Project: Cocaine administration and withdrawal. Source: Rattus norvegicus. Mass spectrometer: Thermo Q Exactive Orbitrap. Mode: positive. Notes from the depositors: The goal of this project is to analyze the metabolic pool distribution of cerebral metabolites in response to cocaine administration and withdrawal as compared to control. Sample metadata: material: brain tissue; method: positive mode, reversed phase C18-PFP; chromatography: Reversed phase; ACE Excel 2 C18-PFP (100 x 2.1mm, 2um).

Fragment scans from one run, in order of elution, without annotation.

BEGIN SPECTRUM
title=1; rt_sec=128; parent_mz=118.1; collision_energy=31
72.2 / 100
END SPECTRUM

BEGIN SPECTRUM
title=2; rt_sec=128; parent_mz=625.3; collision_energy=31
256.1 / 8; 391.2 / 7; 419.1 / 10; 503.3 / 50; 504.0 / 27
540.2 / 17; 564.0 / 100; 572.0 / 30; 579.7 / 15; 601.7 / 9
604.5 / 11; 607.4 / 20; 608.0 / 17; 613.6 / 7
END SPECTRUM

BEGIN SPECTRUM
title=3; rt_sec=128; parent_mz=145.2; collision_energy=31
85.1 / 100; 86.1 / 6; 103.1 / 5; 127.0 / 48
END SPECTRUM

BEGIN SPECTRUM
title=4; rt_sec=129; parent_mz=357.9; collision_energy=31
196.2 / 100; 240.1 / 13; 258.4 / 15; 269.1 / 39; 298.2 / 20
301.3 / 34; 302.2 / 13; 311.2 / 15; 312.3 / 17; 314.5 / 15
315.4 / 11; 339.1 / 38; 340.2 / 26; 349.4 / 15
END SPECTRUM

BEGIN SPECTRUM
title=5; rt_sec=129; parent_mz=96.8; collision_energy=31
55.0 / 40; 67.2 / 21; 68.5 / 31; 69.2 / 100; 79.1 / 86
END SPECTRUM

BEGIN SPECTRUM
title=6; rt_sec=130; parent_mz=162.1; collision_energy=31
116.1 / 35; 117.0 / 18; 119.1 / 17; 121.1 / 18; 129.2 / 18
130.1 / 43; 131.3 / 18; 132.1 / 29; 133.1 / 34; 134.3 / 18
143.0 / 52; 144.1 / 77; 145.1 / 100; 162.2 / 68
END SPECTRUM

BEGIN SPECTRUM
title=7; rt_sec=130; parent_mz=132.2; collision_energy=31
86.2 / 100
END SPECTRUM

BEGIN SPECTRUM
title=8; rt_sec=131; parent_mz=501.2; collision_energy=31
355.1 / 9; 372.1 / 100; 426.2 / 10; 483.2 / 8
END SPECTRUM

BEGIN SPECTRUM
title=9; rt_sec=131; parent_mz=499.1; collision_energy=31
224.1 / 8; 321.2 / 5; 352.1 / 17; 353.1 / 22; 365.2 / 12
370.1 / 100; 424.3 / 10; 440.1 / 68; 481.1 / 7
END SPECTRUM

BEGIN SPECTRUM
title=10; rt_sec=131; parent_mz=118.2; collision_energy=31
72.2 / 100
END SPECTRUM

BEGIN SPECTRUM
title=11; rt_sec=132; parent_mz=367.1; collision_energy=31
229.2 / 12; 331.2 / 11; 349.2 / 100
END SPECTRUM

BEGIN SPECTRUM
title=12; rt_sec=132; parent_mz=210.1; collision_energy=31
191.2 / 21; 192.2 / 100; 193.2 / 32
END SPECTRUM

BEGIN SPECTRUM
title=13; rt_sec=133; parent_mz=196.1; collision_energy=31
137.1 / 44; 154.0 / 100; 164.0 / 5; 179.1 / 6
END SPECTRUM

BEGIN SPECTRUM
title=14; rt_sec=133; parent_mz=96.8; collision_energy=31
55.2 / 74; 69.2 / 100; 78.8 / 38; 79.5 / 14
END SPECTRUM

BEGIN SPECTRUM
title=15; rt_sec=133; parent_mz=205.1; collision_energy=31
188.1 / 100
END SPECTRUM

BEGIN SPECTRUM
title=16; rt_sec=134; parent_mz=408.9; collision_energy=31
188.1 / 24; 205.1 / 100
END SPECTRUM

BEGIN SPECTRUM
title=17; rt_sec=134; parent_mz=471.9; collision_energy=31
152.2 / 26; 223.1 / 100; 224.2 / 12; 454.1 / 6
END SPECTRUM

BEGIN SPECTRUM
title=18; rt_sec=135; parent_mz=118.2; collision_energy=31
72.1 / 100
END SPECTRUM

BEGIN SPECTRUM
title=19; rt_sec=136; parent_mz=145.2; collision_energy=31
85.1 / 100; 86.1 / 7; 103.2 / 5; 118.1 / 96; 127.1 / 50
END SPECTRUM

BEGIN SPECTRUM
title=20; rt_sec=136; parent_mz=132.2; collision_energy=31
86.1 / 100
END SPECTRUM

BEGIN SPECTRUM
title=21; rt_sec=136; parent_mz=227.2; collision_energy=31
100.2 / 6; 209.2 / 100; 210.2 / 5
END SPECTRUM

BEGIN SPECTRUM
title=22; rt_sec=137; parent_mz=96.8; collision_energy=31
54.7 / 13; 55.4 / 12; 68.2 / 29; 69.1 / 29; 79.1 / 100
97.2 / 23
END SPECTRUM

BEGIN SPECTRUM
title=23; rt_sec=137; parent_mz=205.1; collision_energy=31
187.4 / 11; 188.1 / 100
END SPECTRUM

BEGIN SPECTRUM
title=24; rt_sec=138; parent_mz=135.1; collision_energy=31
89.1 / 100
END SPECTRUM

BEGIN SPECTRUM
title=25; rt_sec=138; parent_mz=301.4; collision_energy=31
101.1 / 8; 145.1 / 49; 159.1 / 26; 160.1 / 22; 201.1 / 61
202.2 / 15; 203.2 / 27; 220.2 / 25; 227.2 / 8; 229.2 / 9
230.2 / 19; 242.2 / 7; 244.2 / 100; 245.2 / 26
END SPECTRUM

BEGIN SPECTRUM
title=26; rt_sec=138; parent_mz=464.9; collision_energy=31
189.0 / 11; 395.5 / 8; 400.5 / 5; 409.3 / 7; 444.2 / 100
446.5 / 8; 447.1 / 4; 452.9 / 29
END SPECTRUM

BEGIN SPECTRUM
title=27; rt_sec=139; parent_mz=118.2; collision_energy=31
72.2 / 100
END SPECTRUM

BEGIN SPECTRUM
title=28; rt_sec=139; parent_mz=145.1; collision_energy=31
85.1 / 100; 86.1 / 7; 103.1 / 4; 127.1 / 52
END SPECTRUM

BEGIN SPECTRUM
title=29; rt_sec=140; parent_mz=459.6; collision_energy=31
156.1 / 63; 358.4 / 9; 368.1 / 39; 377.2 / 16; 395.1 / 7
412.3 / 14; 413.1 / 9; 416.3 / 6; 427.3 / 28; 440.5 / 5
443.3 / 57; 445.9 / 37; 446.7 / 7; 450.6 / 100
END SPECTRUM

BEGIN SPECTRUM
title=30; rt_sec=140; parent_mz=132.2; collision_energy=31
86.2 / 100
END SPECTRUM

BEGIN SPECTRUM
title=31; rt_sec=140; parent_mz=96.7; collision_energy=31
55.1 / 64; 56.2 / 4; 59.4 / 11; 67.2 / 15; 68.1 / 26
69.1 / 77; 70.2 / 5; 79.1 / 100
END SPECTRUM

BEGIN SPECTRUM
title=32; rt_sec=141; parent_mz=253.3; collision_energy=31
225.2 / 100; 226.2 / 8
END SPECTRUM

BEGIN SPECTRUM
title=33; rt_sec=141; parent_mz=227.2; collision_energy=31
100.1 / 6; 209.2 / 100
END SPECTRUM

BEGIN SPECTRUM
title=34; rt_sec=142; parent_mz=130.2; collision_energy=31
57.1 / 17; 74.1 / 100; 84.1 / 6; 112.1 / 5; 130.2 / 53
END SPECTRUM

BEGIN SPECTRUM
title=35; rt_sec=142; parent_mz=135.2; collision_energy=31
89.2 / 100
END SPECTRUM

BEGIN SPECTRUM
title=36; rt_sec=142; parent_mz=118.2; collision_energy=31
72.1 / 100
END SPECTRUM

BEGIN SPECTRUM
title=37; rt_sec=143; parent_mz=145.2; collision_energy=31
85.1 / 100; 86.1 / 6; 103.2 / 4; 127.1 / 50
END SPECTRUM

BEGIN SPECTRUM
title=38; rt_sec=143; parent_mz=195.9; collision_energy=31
137.1 / 4; 153.1 / 8; 154.1 / 11; 163.9 / 100; 177.1 / 6
178.0 / 10; 179.1 / 13
END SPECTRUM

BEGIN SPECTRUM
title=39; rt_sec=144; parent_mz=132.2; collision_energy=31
86.1 / 100
END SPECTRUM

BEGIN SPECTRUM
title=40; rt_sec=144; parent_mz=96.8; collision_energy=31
55.2 / 23; 68.4 / 8; 69.1 / 100; 70.3 / 9; 79.2 / 61
97.1 / 10
END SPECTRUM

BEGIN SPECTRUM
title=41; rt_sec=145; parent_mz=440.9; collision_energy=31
201.1 / 6; 340.9 / 100; 431.9 / 7
END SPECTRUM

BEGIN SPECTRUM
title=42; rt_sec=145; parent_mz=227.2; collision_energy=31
100.1 / 4; 209.2 / 100
END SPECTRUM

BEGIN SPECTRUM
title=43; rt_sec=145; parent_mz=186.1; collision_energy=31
85.1 / 28; 110.0 / 82; 123.2 / 16; 126.1 / 11; 127.1 / 27
139.1 / 19; 140.1 / 14; 151.2 / 10; 154.0 / 12; 157.2 / 23
167.1 / 100; 168.2 / 66; 169.1 / 68; 170.0 / 25
END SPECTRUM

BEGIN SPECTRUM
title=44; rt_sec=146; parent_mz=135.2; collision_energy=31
89.1 / 100
END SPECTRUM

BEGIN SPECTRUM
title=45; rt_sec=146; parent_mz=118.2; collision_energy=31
72.1 / 100
END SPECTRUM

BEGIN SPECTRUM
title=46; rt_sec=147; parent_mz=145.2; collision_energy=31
85.1 / 100; 86.1 / 7; 103.1 / 5; 127.0 / 50
END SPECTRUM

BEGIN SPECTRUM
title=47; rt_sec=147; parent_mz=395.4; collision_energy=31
153.1 / 11; 156.2 / 13; 225.2 / 57; 274.9 / 16; 332.3 / 10
350.1 / 100; 351.2 / 15; 362.1 / 12; 371.3 / 7; 376.3 / 12
377.2 / 15; 378.2 / 7; 385.9 / 11; 386.7 / 14
END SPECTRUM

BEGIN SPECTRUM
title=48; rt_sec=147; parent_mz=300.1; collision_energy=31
283.2 / 100
END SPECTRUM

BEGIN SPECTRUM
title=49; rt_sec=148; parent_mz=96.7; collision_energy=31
55.1 / 24; 56.2 / 5; 69.1 / 100; 79.1 / 63; 88.3 / 9
96.9 / 13
END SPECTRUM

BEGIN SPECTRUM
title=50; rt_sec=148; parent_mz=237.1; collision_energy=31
162.0 / 100
END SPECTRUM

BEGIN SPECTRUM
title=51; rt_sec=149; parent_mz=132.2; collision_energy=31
86.2 / 100
END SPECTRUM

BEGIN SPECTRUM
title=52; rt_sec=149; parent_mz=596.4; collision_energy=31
403.9 / 5; 452.4 / 17; 460.6 / 100; 461.5 / 4; 479.2 / 4
488.1 / 50; 493.0 / 14; 502.0 / 94; 503.1 / 7; 525.9 / 18
END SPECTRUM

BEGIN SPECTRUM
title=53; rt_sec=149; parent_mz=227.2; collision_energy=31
100.2 / 4; 209.2 / 100
END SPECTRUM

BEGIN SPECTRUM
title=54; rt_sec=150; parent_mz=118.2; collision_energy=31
72.1 / 100
END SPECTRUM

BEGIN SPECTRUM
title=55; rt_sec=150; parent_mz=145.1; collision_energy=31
85.1 / 100; 86.1 / 6; 103.2 / 4; 127.1 / 46
END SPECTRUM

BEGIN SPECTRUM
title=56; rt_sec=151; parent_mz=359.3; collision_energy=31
141.2 / 5; 145.2 / 10; 161.2 / 12; 201.2 / 8; 244.3 / 15
245.3 / 5; 288.3 / 6; 301.3 / 100; 302.3 / 24; 303.3 / 21
304.3 / 4; 316.2 / 11; 341.3 / 8
END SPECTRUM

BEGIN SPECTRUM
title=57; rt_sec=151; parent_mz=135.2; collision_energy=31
89.2 / 100
END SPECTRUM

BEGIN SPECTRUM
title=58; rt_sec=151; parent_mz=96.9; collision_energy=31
55.1 / 53; 56.2 / 9; 67.2 / 11; 68.1 / 29; 69.2 / 100
78.1 / 15; 79.1 / 56
END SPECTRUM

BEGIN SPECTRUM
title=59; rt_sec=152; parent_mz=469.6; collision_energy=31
189.1 / 10; 286.1 / 4; 402.4 / 9; 416.4 / 6; 446.3 / 9
448.9 / 100; 457.6 / 33
END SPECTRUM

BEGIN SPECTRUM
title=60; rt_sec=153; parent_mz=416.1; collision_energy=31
399.0 / 100
END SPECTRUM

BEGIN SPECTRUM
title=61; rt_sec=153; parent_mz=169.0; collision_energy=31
151.2 / 100
END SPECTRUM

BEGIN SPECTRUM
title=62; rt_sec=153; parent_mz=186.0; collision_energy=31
85.1 / 7; 110.1 / 100; 111.1 / 13; 123.2 / 5; 126.2 / 5
139.1 / 6; 140.2 / 5; 157.0 / 9; 167.1 / 47; 168.2 / 22
169.1 / 37; 170.1 / 8
END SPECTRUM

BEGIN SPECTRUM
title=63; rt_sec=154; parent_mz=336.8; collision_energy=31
252.3 / 13; 277.2 / 15; 290.1 / 33; 291.2 / 54; 292.2 / 24
293.3 / 18; 295.2 / 34; 305.3 / 15; 308.1 / 14; 309.2 / 30
310.2 / 27; 318.2 / 28; 319.3 / 100; 320.1 / 27
END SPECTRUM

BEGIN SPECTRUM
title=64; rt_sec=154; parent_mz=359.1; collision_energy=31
190.1 / 44; 191.1 / 100; 301.3 / 10; 302.3 / 7; 303.3 / 15
328.3 / 4; 329.1 / 12; 330.1 / 20; 340.4 / 5; 341.2 / 25
342.2 / 21
END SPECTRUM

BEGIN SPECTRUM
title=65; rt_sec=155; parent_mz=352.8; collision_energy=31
123.2 / 21; 162.1 / 23; 202.1 / 29; 214.1 / 47; 215.1 / 33
216.1 / 38; 232.1 / 15; 294.2 / 50; 296.2 / 15; 308.3 / 17
311.2 / 100; 324.2 / 17; 334.3 / 21; 335.3 / 22
END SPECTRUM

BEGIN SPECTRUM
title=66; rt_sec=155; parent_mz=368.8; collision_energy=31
185.1 / 100; 231.1 / 18; 284.0 / 15; 297.2 / 17; 309.3 / 21
323.4 / 31; 324.2 / 25; 327.0 / 28; 338.4 / 36; 339.3 / 50
340.2 / 17; 341.1 / 73; 351.3 / 18; 360.0 / 19
END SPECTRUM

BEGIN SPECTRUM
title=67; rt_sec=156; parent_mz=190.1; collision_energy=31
144.1 / 8; 172.0 / 100; 173.1 / 10; 190.1 / 24
END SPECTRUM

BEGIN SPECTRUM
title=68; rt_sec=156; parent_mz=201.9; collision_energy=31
129.1 / 14; 142.2 / 15; 143.1 / 100; 144.2 / 6; 155.2 / 7
156.1 / 12; 157.0 / 7; 159.0 / 61; 160.1 / 11; 173.0 / 13
174.1 / 6; 183.1 / 33; 184.1 / 31; 185.0 / 16
END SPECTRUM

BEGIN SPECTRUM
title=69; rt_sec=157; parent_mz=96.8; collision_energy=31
55.0 / 40; 69.2 / 75; 79.1 / 100; 82.2 / 15
END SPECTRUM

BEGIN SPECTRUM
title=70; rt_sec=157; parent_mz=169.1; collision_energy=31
150.1 / 14; 151.1 / 100
END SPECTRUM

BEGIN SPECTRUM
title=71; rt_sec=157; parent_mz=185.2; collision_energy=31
109.2 / 10; 110.1 / 100; 166.1 / 4; 167.1 / 36
END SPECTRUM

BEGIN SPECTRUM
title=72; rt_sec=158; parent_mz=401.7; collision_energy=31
221.2 / 15; 315.2 / 23; 330.1 / 14; 340.1 / 14; 342.2 / 16
343.3 / 14; 358.1 / 60; 371.6 / 14; 381.1 / 100; 382.2 / 25
383.2 / 23; 384.1 / 31; 385.0 / 31; 391.5 / 20
END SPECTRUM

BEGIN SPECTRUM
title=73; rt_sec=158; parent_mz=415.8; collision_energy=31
338.2 / 10; 343.1 / 4; 355.0 / 18; 356.0 / 100; 357.0 / 7
373.3 / 5; 397.1 / 35; 398.1 / 40; 399.2 / 11; 406.4 / 5
END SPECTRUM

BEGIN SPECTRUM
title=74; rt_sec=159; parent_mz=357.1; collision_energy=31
340.1 / 100
END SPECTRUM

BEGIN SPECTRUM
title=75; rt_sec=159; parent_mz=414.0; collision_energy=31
249.1 / 8; 312.2 / 6; 328.1 / 18; 330.7 / 6; 337.1 / 11
338.1 / 8; 341.2 / 8; 355.0 / 100; 367.2 / 17; 368.9 / 14
386.3 / 9; 395.3 / 15; 396.1 / 39; 397.2 / 53
END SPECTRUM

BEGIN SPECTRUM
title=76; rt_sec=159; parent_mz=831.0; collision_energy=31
294.2 / 9; 322.2 / 15; 340.1 / 90; 341.2 / 5; 353.1 / 4
357.0 / 100; 358.0 / 6; 415.9 / 6; 712.8 / 5; 770.0 / 9
771.3 / 24; 771.9 / 69
END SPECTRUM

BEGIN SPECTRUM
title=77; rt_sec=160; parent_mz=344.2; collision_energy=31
327.2 / 100
END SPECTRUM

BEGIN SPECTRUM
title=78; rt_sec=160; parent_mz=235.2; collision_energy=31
86.1 / 100; 87.1 / 5
END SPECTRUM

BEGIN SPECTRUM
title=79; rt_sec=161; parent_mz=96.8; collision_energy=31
55.3 / 20; 67.1 / 18; 68.9 / 100; 79.1 / 22; 97.0 / 13
END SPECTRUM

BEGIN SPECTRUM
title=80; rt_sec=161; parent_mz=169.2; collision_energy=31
150.1 / 33; 151.1 / 100
END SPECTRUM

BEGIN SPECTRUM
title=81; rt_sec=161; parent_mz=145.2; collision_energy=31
85.1 / 100; 86.1 / 6; 103.2 / 4; 127.0 / 50
END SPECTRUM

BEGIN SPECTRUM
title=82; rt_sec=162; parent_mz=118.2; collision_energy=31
72.2 / 100
END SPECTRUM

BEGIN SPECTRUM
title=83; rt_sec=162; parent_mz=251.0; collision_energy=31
176.1 / 100
END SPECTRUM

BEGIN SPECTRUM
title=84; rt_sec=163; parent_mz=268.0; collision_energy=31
126.3 / 20; 182.2 / 45; 190.0 / 46; 211.2 / 100; 212.2 / 18
221.2 / 23; 222.1 / 26; 224.1 / 20; 238.1 / 24; 239.2 / 40
240.1 / 34; 249.1 / 71; 250.1 / 53; 251.1 / 54
END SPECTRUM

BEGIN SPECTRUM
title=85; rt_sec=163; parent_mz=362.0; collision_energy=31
344.1 / 100
END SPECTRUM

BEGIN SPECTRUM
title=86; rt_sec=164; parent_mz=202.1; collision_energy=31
154.1 / 5; 155.1 / 27; 156.1 / 100; 157.0 / 6; 185.0 / 11
END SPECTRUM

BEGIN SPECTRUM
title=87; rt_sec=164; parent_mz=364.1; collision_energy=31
345.1 / 48; 346.1 / 100
END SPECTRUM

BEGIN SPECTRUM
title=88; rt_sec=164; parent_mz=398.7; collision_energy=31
246.0 / 58; 260.3 / 30; 263.2 / 33; 311.4 / 38; 338.3 / 69
339.1 / 31; 352.1 / 66; 353.4 / 51; 354.1 / 75; 369.3 / 49
371.1 / 30; 379.4 / 54; 380.3 / 60; 381.3 / 100
END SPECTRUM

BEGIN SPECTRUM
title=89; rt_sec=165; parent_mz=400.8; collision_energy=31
154.1 / 12; 156.1 / 9; 196.1 / 10; 199.4 / 8; 200.0 / 100
201.1 / 36; 202.0 / 78; 268.1 / 7; 285.8 / 9; 341.3 / 8
381.4 / 5; 382.2 / 10; 383.1 / 10; 384.2 / 5
END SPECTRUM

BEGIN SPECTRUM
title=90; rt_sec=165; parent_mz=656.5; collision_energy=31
416.2 / 4; 563.3 / 6; 569.4 / 4; 595.3 / 19; 596.0 / 8
623.2 / 4; 630.3 / 4; 636.9 / 5; 643.1 / 6; 644.8 / 100
645.9 / 5; 647.5 / 10
END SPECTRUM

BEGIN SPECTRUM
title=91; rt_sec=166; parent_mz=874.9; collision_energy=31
664.1 / 42; 691.3 / 14; 720.8 / 21; 793.5 / 47; 817.2 / 14
823.3 / 100; 826.3 / 14; 829.4 / 14; 830.5 / 24; 831.4 / 14
836.3 / 21; 853.2 / 21; 857.2 / 19; 863.0 / 65
END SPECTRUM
